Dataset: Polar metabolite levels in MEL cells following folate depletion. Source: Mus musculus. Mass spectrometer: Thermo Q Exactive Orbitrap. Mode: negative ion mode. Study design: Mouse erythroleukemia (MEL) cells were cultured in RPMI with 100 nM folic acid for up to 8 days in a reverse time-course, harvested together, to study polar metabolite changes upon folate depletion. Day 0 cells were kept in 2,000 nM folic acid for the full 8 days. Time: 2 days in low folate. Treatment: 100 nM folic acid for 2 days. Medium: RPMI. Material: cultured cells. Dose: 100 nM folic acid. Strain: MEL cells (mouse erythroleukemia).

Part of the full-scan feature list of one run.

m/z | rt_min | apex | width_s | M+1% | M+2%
826.566 | 1.66 | 8.9e4 | 10 | - | -
474.743 | 1.66 | 8.4e4 | 16 | - | -
381.233 | 1.66 | 7.3e4 | 9 | - | -
704.457 | 1.66 | 6.7e4 | 10 | - | -
853.588 | 1.66 | 6.1e4 | 6 | - | -
838.531 | 1.66 | 5.5e4 | 6 | - | -
307.196 | 1.66 | 5.5e4 | 19 | - | -
778.568 | 1.69 | 5.5e5 | 17 | 57 | 16
804.583 | 1.69 | 4.7e5 | 14 | 44 | -
536.506 | 1.69 | 4.0e5 | 16 | 45 | -
736.499 | 1.69 | 3.4e5 | 13 | 54 | -
722.518 | 1.69 | 3.1e5 | 14 | 48 | -
309.281 | 1.69 | 2.8e5 | 13 | - | -
892.578 | 1.69 | 2.4e5 | 13 | 70 | -
509.290 | 1.69 | 2.0e5 | 11 | - | -
671.468 | 1.69 | 1.8e5 | 13 | 46 | -
673.486 | 1.69 | 1.6e5 | 19 | 50 | -
804.546 | 1.69 | 1.6e5 | 14 | 49 | -
555.275 | 1.69 | 1.5e5 | 10 | - | -
750.548 | 1.69 | 1.4e5 | 11 | 46 | 94
351.328 | 1.69 | 9.9e4 | 11 | - | -
698.519 | 1.69 | 9.4e4 | 19 | - | -
329.250 | 1.69 | 9.3e4 | 10 | - | -
802.567 | 1.69 | 9.1e4 | 14 | - | -
511.306 | 1.69 | 8.9e4 | 10 | - | -
661.448 | 1.69 | 7.7e4 | 9 | - | -
618.587 | 1.69 | 7.4e4 | 17 | - | -
461.365 | 1.69 | 7.1e4 | 6 | - | -
712.499 | 1.69 | 6.9e4 | 13 | - | -
90.954 | 1.69 | 6.8e4 | 10 | - | -
395.391 | 1.69 | 6.7e4 | 14 | - | -
445.370 | 1.69 | 6.2e4 | 7 | - | -
88.062 | 1.69 | 6.1e4 | 10 | - | -
522.491 | 1.69 | 5.9e4 | 9 | - | -
643.439 | 1.69 | 5.5e4 | 9 | - | -
327.192 | 1.69 | 4.6e4 | 17 | - | -
806.561 | 1.71 | 2.8e5 | 16 | 51 | -
840.547 | 1.71 | 2.7e5 | 11 | 44 | -
832.576 | 1.71 | 2.6e5 | 13 | 38 | -
740.529 | 1.71 | 2.5e5 | 13 | 43 | -
